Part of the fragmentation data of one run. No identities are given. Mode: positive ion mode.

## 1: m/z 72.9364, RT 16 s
m/z:
55.938 56.935 56.956 57.935
Relative intensity:
20.31 100.00 3.08 23.16

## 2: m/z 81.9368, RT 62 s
m/z:
51.941 53.941 54.947 55.935 56.945
Relative intensity:
17.15 2.53 12.88 100.00 9.99

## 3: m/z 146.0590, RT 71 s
m/z:
51.019 52.997 53.033 58.063 63.021 65.035 66.042 72.932 77.036 78.040 86.925 89.033 90.042 90.899 91.051 92.053 93.057 104.045 107.046 117.053 118.056 127.053
Relative intensity:
19.01 4.78 4.71 17.92 1.64 30.10 4.94 4.01 100.00 2.39 4.85 6.29 12.77 4.28 40.70 8.09 1.81 8.28 11.53 8.73 5.12 2.59

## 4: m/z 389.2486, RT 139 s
m/z:
72.936 81.069 95.083 138.062 139.137 160.120 179.112 261.023 265.116 389.249
Relative intensity:
14.16 3.82 4.27 11.19 3.58 6.16 3.74 3.97 6.91 100.00

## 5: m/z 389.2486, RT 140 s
m/z:
57.067 62.089 86.059 130.103 138.050 162.089 166.129 181.092 194.123 195.113 211.145 243.014 374.087 389.247
Relative intensity:
10.63 6.06 15.54 13.94 6.32 14.94 4.90 6.96 8.54 21.18 9.43 3.96 11.71 100.00

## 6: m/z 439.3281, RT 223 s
m/z:
77.038 89.058 161.104 173.105 174.114 183.086 185.106 197.103 198.113 199.118 200.124 212.126 213.135 221.113 227.147 243.181 270.196 282.199 341.217 342.218 421.329 439.329
Relative intensity:
5.36 6.08 6.57 100.00 17.21 8.25 10.89 5.08 21.88 13.62 9.44 7.10 21.30 4.12 3.50 5.09 3.55 3.65 28.86 10.88 3.97 32.67

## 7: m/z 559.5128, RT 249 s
m/z:
85.104 133.086 395.094 494.239 559.517
Relative intensity:
3.05 4.50 3.97 2.90 100.00

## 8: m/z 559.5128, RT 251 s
m/z:
71.085 90.977 110.038 129.992 175.089 242.301 251.104 258.074 300.250 318.031 341.205 393.275 406.725 418.242 457.284 475.240 475.272 517.313 517.973 559.519
Relative intensity:
3.18 0.73 7.08 0.61 3.13 2.00 3.04 1.83 1.64 0.82 2.75 0.87 2.01 1.83 2.26 1.68 3.26 1.17 10.88 100.00

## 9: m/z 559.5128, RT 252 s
m/z:
68.995 81.067 89.057 226.120 249.157 356.744 399.256 411.267 548.129 559.517
Relative intensity:
2.51 7.64 6.20 3.45 6.85 12.51 4.01 3.70 10.07 100.00

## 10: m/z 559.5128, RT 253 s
m/z:
64.978 107.086 119.049 162.096 230.861 261.968 333.956 372.278 379.220 399.259 415.225 429.796 470.403 508.040 512.101 515.149 515.330 525.256 559.517
Relative intensity:
1.76 5.02 2.14 13.09 3.56 1.64 4.92 3.35 1.75 7.37 1.38 4.68 2.40 3.27 4.16 1.94 1.65 2.47 100.00

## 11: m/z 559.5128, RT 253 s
m/z:
71.086 73.065 136.059 174.992 242.300 251.120 252.136 256.940 296.344 303.229 330.087 359.219 396.421 457.246 485.218 556.254 556.450 559.519
Relative intensity:
1.74 10.55 2.83 8.23 2.41 7.26 3.60 2.06 0.96 2.47 3.38 3.48 3.11 6.73 4.59 1.07 1.44 100.00

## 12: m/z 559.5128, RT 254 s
m/z:
64.978 69.075 219.093 282.275 303.005 356.175 357.141 503.444 556.537 556.579 559.515
Relative intensity:
3.92 8.40 1.44 3.43 3.70 3.69 2.55 1.33 1.47 3.08 100.00

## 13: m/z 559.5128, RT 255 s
m/z:
300.904 343.150 455.729 457.267 501.420 502.071 515.320 517.332 559.517
Relative intensity:
5.74 6.54 3.59 6.49 1.06 4.78 7.83 1.81 100.00

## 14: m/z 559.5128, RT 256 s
m/z:
73.026 125.023 140.066 179.083 201.123 242.132 255.164 399.234 516.329 545.267 556.457 559.518
Relative intensity:
2.78 1.99 3.19 1.99 5.52 3.40 3.46 4.41 0.88 3.97 2.34 100.00

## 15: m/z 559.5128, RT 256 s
m/z:
59.048 160.997 265.106 417.301 515.308 516.350 541.337 559.518
Relative intensity:
2.13 1.12 3.62 2.79 5.59 3.56 11.44 100.00

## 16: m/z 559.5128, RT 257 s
m/z:
90.978 121.100 128.958 129.986 178.119 206.063 457.268 516.312 544.622 559.514
Relative intensity:
1.62 2.57 2.70 4.75 1.64 5.31 7.89 1.84 1.79 100.00

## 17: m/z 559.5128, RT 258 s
m/z:
116.046 139.111 140.044 190.104 286.123 300.998 301.113 313.177 499.365 515.317 543.516 559.518
Relative intensity:
2.37 1.71 1.36 1.68 1.78 1.21 3.63 1.85 1.52 8.11 2.38 100.00

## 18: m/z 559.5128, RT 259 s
m/z:
73.026 86.098 210.179 238.065 301.118 362.112 434.929 484.310 515.314 559.514
Relative intensity:
1.81 4.82 4.97 2.36 1.74 1.61 0.68 4.59 3.13 100.00

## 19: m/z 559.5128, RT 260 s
m/z:
59.058 95.085 99.080 140.065 344.128 428.787 435.318 472.430 531.307 556.122 559.515
Relative intensity:
3.25 1.94 5.78 12.73 5.84 1.49 4.11 0.95 1.54 1.07 100.00

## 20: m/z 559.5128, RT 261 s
m/z:
227.996 346.790 559.517
Relative intensity:
1.33 2.46 100.00

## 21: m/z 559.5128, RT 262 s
m/z:
105.067 169.066 210.907 276.934 344.906 482.351 502.320 503.191 515.307 559.515
Relative intensity:
4.41 4.61 4.48 2.87 2.38 2.71 1.98 2.01 2.88 100.00

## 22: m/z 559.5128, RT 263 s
m/z:
153.050 184.881 222.879 318.203 350.106 363.153 387.209 447.296 515.318 556.253 557.162 559.516
Relative intensity:
0.82 3.45 1.51 5.77 5.04 3.70 5.87 2.49 3.82 0.91 1.29 100.00

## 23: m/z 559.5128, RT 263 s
m/z:
138.034 152.030 162.991 265.134 278.086 292.192 469.309 473.130 516.311 528.332 556.996 557.673 559.515
Relative intensity:
3.20 2.87 4.87 6.08 1.97 9.26 4.90 1.25 1.86 2.39 0.75 3.09 100.00

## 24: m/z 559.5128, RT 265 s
m/z:
107.964 169.025 201.860 233.049 309.127 346.222 456.419 559.513
Relative intensity:
3.47 2.08 1.66 5.22 2.54 2.57 1.39 100.00

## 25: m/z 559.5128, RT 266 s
m/z:
59.047 59.058 200.165 203.099 228.915 513.378 544.387 559.515
Relative intensity:
4.48 4.74 4.10 5.62 2.39 1.68 1.55 100.00

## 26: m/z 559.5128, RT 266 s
m/z:
110.032 261.100 457.281 475.407 514.371 559.514
Relative intensity:
2.88 7.70 2.04 4.06 3.82 100.00

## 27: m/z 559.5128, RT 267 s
m/z:
85.099 127.036 439.716 513.362 555.918 559.513
Relative intensity:
7.87 2.39 4.82 3.96 1.40 100.00

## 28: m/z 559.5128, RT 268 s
m/z:
97.029 103.081 269.181 320.161 345.212 514.349 514.396 559.514
Relative intensity:
6.45 2.33 3.25 4.21 0.57 4.07 2.02 100.00

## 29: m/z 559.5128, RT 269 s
m/z:
84.057 177.057 235.157 306.276 325.217 330.130 358.156 375.204 480.363 507.963 514.388 515.314 516.336 538.842 557.061 559.517
Relative intensity:
11.73 4.35 4.09 4.54 1.59 5.20 7.23 3.52 2.56 9.67 1.70 2.34 2.39 5.55 0.65 100.00

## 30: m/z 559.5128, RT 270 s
m/z:
64.976 86.096 88.077 140.065 218.087 360.168 458.185 506.328 515.313 559.519
Relative intensity:
6.47 2.10 7.60 11.98 3.36 3.23 2.21 2.31 4.02 100.00

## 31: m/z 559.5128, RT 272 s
m/z:
59.059 310.312 419.216 461.259 556.966 557.820 559.518
Relative intensity:
0.77 0.78 3.01 2.53 1.34 0.68 100.00

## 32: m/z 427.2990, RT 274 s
m/z:
85.100 105.075 174.147 184.888 186.120 203.169 324.318 366.315 427.297
Relative intensity:
58.79 29.44 51.07 24.51 6.63 15.34 19.41 41.72 100.00

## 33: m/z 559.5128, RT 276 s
m/z:
87.040 249.139 317.708 320.000 417.267 458.281 515.306 559.517
Relative intensity:
4.47 1.92 0.82 1.35 2.07 5.35 6.73 100.00

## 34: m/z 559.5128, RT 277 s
m/z:
81.070 86.094 102.089 111.038 175.108 225.219 276.184 282.290 335.218 457.288 515.393 516.374 545.760 557.094 559.517
Relative intensity:
9.63 6.71 6.99 1.41 4.85 3.97 0.97 3.20 2.02 2.84 3.81 0.95 3.70 0.96 100.00

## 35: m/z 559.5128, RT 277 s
m/z:
90.974 105.069 133.083 217.075 232.077 358.141 440.413 471.342 516.319 559.514
Relative intensity:
6.10 4.59 7.58 5.66 3.91 3.19 3.04 3.56 7.48 100.00

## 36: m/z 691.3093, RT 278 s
m/z:
64.977 80.947 83.049 107.087 147.116 181.027 184.883 195.096 226.950 241.060 257.132 267.090 324.144 339.188 393.189 457.742 519.253 568.141 603.456 649.390 663.325 691.314
Relative intensity:
4.64 14.09 7.87 7.30 3.73 6.68 4.64 3.71 3.88 6.30 4.61 6.16 4.65 3.71 3.57 4.07 3.63 3.63 7.40 7.62 4.50 100.00

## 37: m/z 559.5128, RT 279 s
m/z:
120.966 135.049 139.076 191.026 201.236 469.317 469.378 559.516
Relative intensity:
3.04 1.12 6.46 1.32 0.66 1.45 1.05 100.00

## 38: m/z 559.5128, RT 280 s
m/z:
90.975 102.891 133.074 271.106 272.051 379.326 512.968 516.316 517.301 557.459 559.519
Relative intensity:
12.32 1.70 5.91 4.69 1.43 4.57 6.25 3.53 3.01 1.57 100.00

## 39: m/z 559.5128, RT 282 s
m/z:
184.890 449.243 458.273 494.338 559.515
Relative intensity:
5.62 5.67 2.42 5.82 100.00

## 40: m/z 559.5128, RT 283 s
m/z:
59.053 64.977 106.070 159.141 279.140 333.188 340.370 387.179 401.225 444.304 515.326 559.519
Relative intensity:
3.76 3.79 5.80 4.46 2.82 3.68 2.55 1.46 1.58 2.60 2.24 100.00

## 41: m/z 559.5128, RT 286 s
m/z:
107.083 115.047 179.932 194.077 359.061 457.277 516.344 527.509 544.181 559.515
Relative intensity:
6.44 4.50 3.13 6.65 3.27 5.43 8.24 5.31 0.96 100.00

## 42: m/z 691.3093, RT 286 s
m/z:
95.010 111.066 114.103 173.042 193.048 197.125 211.094 297.136 360.140 369.174 609.393 635.243 636.259 647.367 647.428 649.253 649.930 659.264 677.292 678.642 689.127 691.315
Relative intensity:
1.46 7.79 2.99 1.34 3.91 5.67 4.98 2.62 4.49 1.44 4.15 7.46 2.86 1.88 2.02 6.90 1.66 3.58 2.03 2.83 1.47 100.00

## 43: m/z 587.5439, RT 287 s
m/z:
59.050 97.131 109.099 140.068 141.065 168.137 179.140 190.004 262.197 269.861 292.196 337.089 337.128 404.814 411.275 442.235 455.111 502.281 543.166 545.202 585.388 587.548
Relative intensity:
3.43 15.32 2.94 21.86 4.07 9.58 7.08 7.40 4.04 2.94 4.26 10.91 5.02 2.84 3.98 3.67 11.37 6.37 3.89 8.70 11.77 100.00

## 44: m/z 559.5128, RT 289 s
m/z:
55.053 67.013 87.041 184.886 254.871 446.315 515.305 516.327 517.300 559.512
Relative intensity:
5.40 7.42 7.88 1.95 3.19 1.25 2.46 3.51 6.20 100.00

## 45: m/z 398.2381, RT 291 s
m/z:
62.981 73.025 189.162 227.165 264.070 294.124 310.167 312.189 312.259 313.176 398.237
Relative intensity:
8.32 33.40 27.20 6.38 9.80 25.39 5.35 8.18 2.91 15.36 100.00

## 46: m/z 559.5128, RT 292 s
m/z:
80.945 164.040 513.173 515.328 559.513
Relative intensity:
6.07 4.08 2.32 2.61 100.00

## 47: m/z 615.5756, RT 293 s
m/z:
73.027 130.103 134.879 178.954 181.008 187.126 191.024 193.082 225.122 259.099 283.275 335.223 339.227 376.251 406.738 412.369 421.213 445.311 484.250 580.361 603.164 615.579
Relative intensity:
6.69 2.13 1.19 3.48 2.24 1.93 1.26 1.29 2.02 1.19 1.73 6.79 4.33 2.23 2.67 1.40 2.74 1.02 2.23 3.70 2.17 100.00

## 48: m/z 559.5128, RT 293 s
m/z:
59.048 89.049 184.191 199.084 210.886 353.179 429.041 514.370 515.328 556.326 559.514
Relative intensity:
4.13 5.18 2.60 0.95 2.78 2.99 2.71 4.58 3.43 3.08 100.00

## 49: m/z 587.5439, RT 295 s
m/z:
57.036 89.062 95.085 174.096 193.116 195.093 214.015 237.970 245.036 251.180 286.184 333.208 335.216 336.233 409.216 464.281 502.261 510.325 519.254 520.268 571.495 587.546
Relative intensity:
4.76 3.34 10.64 3.43 2.91 4.46 2.65 3.44 2.70 4.61 5.78 7.62 3.54 2.84 3.21 2.95 2.74 2.89 6.85 2.47 3.05 100.00

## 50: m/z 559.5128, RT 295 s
m/z:
80.944 183.113 203.993 227.137 242.125 296.174 339.181 340.187 435.281 513.227 515.325 516.310 559.513
Relative intensity:
8.69 5.96 11.71 7.25 2.48 1.02 1.48 4.30 2.43 2.78 6.01 2.79 100.00

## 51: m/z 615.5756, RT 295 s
m/z:
64.976 87.044 147.058 180.098 242.278 293.174 329.237 334.201 339.207 548.265 573.369 577.949 582.855 615.578
Relative intensity:
3.43 7.01 2.38 2.92 0.79 3.79 2.26 2.70 1.76 3.35 0.74 1.30 3.34 100.00

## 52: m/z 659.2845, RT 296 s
m/z:
58.036 73.064 89.056 210.127 262.248 357.147 361.199 391.156 467.236 552.258 565.300 566.222 569.376 579.363 605.335 623.342 624.331 624.359 625.326 625.371 656.671 659.277
Relative intensity:
19.31 15.00 32.23 27.83 27.29 13.15 31.62 14.31 13.42 32.93 13.24 48.27 32.91 43.19 37.82 100.00 94.09 37.52 25.46 24.62 14.16 78.08

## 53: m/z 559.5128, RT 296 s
m/z:
71.013 228.940 262.175 321.077 458.280 492.335 515.323 556.344 559.516
Relative intensity:
5.20 9.59 4.64 2.11 3.27 4.14 4.40 2.15 100.00

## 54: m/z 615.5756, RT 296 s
m/z:
73.026 87.046 101.099 131.067 160.036 165.121 184.895 200.139 200.159 264.161 329.288 335.214 346.791 376.259 377.252 483.258 517.405 558.326 573.361 588.596 612.353 615.580
Relative intensity:
1.69 4.07 2.74 1.11 2.22 2.82 1.56 0.84 1.03 1.75 0.89 2.70 4.06 2.54 1.07 2.62 1.02 1.11 1.14 0.79 0.54 100.00

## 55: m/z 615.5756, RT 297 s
m/z:
59.048 87.051 88.047 121.058 151.071 302.217 333.148 334.213 343.255 345.186 376.253 376.336 492.602 527.360 535.499 573.346 580.402 591.410 613.972 615.578
Relative intensity:
11.10 2.40 2.07 7.64 1.91 1.42 1.79 1.71 1.54 2.19 3.92 1.90 0.83 1.34 1.57 1.11 3.00 1.02 1.83 100.00

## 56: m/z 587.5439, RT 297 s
m/z:
57.070 80.949 105.031 153.084 184.890 281.289 290.243 324.356 403.194 519.395 528.370 545.091 545.384 558.481 565.886 587.545
Relative intensity:
9.30 3.53 4.80 4.43 2.10 3.35 2.97 5.03 3.91 3.37 2.40 6.95 1.49 2.93 7.18 100.00

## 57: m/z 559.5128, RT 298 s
m/z:
59.049 128.954 243.151 333.135 429.831 457.283 499.410 515.311 536.363 559.519
Relative intensity:
3.30 2.65 11.53 2.64 2.99 5.65 1.47 2.53 4.45 100.00

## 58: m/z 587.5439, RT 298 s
m/z:
59.047 87.040 95.082 111.093 164.910 184.886 196.051 355.251 379.314 499.369 508.398 525.378 527.361 530.417 585.037 587.546
Relative intensity:
6.98 2.67 3.30 4.12 1.20 2.20 2.31 4.28 2.01 2.78 1.07 1.36 1.15 0.57 0.86 100.00

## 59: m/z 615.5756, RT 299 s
m/z:
59.047 73.025 154.078 185.893 195.098 200.891 217.116 266.169 287.119 323.110 376.254 439.271 461.313 495.605 615.575
Relative intensity:
3.23 3.53 1.56 2.04 5.18 1.14 1.15 1.16 1.17 1.48 2.79 2.30 1.62 0.62 100.00

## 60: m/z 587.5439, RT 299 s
m/z:
71.082 134.091 184.890 239.080 242.846 243.947 317.203 330.725 332.174 497.393 499.224 543.198 543.335 587.544
Relative intensity:
1.83 6.07 1.55 2.94 4.70 5.93 8.10 1.77 4.64 5.22 3.21 0.76 1.31 100.00

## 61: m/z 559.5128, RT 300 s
m/z:
73.024 95.083 107.081 111.114 115.075 166.888 183.061 248.119 255.157 257.118 282.229 289.902 299.135 447.268 449.135 517.389 536.870 539.398 543.263 557.724 559.516
Relative intensity:
4.87 2.98 1.19 5.74 1.54 0.79 3.61 1.22 1.73 5.92 0.99 0.84 2.26 0.72 2.31 0.77 2.93 3.34 0.54 1.54 100.00

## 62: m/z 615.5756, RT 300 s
m/z:
71.088 95.092 117.088 120.078 129.987 131.031 184.886 224.143 227.035 310.837 336.214 358.255 376.304 615.578
Relative intensity:
1.75 3.33 2.38 3.64 0.80 1.93 1.16 2.49 1.25 1.99 0.61 1.85 1.19 100.00

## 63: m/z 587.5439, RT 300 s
m/z:
80.947 107.081 107.964 264.043 271.718 291.175 307.063 342.197 461.329 499.249 565.377 584.771 587.550
Relative intensity:
3.81 5.47 10.71 5.78 1.04 4.69 1.07 3.15 1.78 1.85 8.34 1.84 100.00

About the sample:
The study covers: Scopulariopsis sp, Beauveria sp.
Mass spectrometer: 6545 Quadrupole Time-of-Flight
Study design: Extracts of many fungi co-isolated from a mullet fish gut were compared by GNPS molecular networking to find producers of scopularide lipodepsipeptides. The runs are extracts of different fungal isolates, with no replicated comparison groups.
Preparation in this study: Fungal cultures on agar, extracted with ethyl acetate, analysed by LC-MS/MS on a 6545 Q-TOF (positive mode) for GNPS networking.
Sample: extract: ethyl acetate; strain: CMB-F281; material: fungal culture extract
Dataset: FISH LIBRARY Lipodepsipeptides
